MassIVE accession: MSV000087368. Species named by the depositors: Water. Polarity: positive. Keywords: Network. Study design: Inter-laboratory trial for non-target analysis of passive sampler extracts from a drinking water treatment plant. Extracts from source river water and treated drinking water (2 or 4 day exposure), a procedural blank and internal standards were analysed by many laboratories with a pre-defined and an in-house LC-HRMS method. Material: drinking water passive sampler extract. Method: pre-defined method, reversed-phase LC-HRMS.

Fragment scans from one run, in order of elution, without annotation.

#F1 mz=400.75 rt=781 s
<x>164.9185 164.9221 197.2023 377.3549 381.2617 395.3609 395.3693 395.3749 395.3805 396.3720</x>
<intensity>299 275 682 511 222 999 863 491 235 285</intensity>

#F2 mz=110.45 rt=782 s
<x>55.0533 58.0640 59.0717 62.9273 67.0518 77.0356 77.0393 80.9719 91.0537 93.0443</x>
<intensity>106 999 247 231 83 77 68 101 73 121</intensity>

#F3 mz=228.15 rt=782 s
<x>55.0523 55.0554 77.0368 79.0545 91.0510 93.0673 105.0698 119.0818 219.1693 219.1735</x>
<intensity>656 637 999 618 919 945 691 578 675 793</intensity>

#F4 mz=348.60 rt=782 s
<x>98.9818 98.9859 164.9167 164.9203 203.0466 327.0694 327.0745 328.3171 328.3222 329.3252</x>
<intensity>538 557 374 303 269 287 373 999 903 385</intensity>

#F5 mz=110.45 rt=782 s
<x>55.0522 58.0640 59.0717 62.9273 64.9251 65.0360 67.0529 77.0368 80.9732 93.0429</x>
<intensity>112 999 271 266 76 86 72 71 108 92</intensity>

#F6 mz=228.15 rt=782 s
<x>55.0512 55.0543 77.0355 77.0380 79.0532 91.0510 91.0536 93.0700 105.0668 119.0832</x>
<intensity>569 740 695 884 574 855 678 999 590 588</intensity>

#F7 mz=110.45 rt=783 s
<x>55.0533 58.0640 59.0728 62.9273 65.0382 67.0529 77.0368 77.0392 80.9719 93.0429</x>
<intensity>94 999 230 291 96 95 71 80 110 92</intensity>

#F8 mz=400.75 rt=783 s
<x>164.9202 197.1983 306.8504 372.3537 377.3465 378.3398 379.2222 381.2616 395.3607 396.3662</x>
<intensity>475 557 162 163 393 193 164 200 999 229</intensity>

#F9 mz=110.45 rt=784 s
<x>55.0533 58.0640 59.0707 59.0728 62.9273 65.0371 67.0530 80.9720 93.0416 93.0443</x>
<intensity>81 999 285 224 280 88 80 125 70 81</intensity>

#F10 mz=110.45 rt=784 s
<x>55.0533 58.0640 59.0717 62.9273 65.0371 67.0530 77.0368 79.0533 80.9720 93.0430</x>
<intensity>122 999 245 275 83 72 84 69 96 83</intensity>

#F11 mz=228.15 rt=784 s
<x>55.0523 55.0544 77.0381 79.0520 91.0537 93.0673 93.0700 145.0985 205.1545 205.1585</x>
<intensity>945 672 719 518 710 999 781 532 621 519</intensity>

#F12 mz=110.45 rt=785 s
<x>55.0544 58.0640 59.0718 62.9273 65.0372 67.0530 79.0521 80.9720 91.0537 93.0443</x>
<intensity>86 999 293 243 79 88 81 113 78 82</intensity>
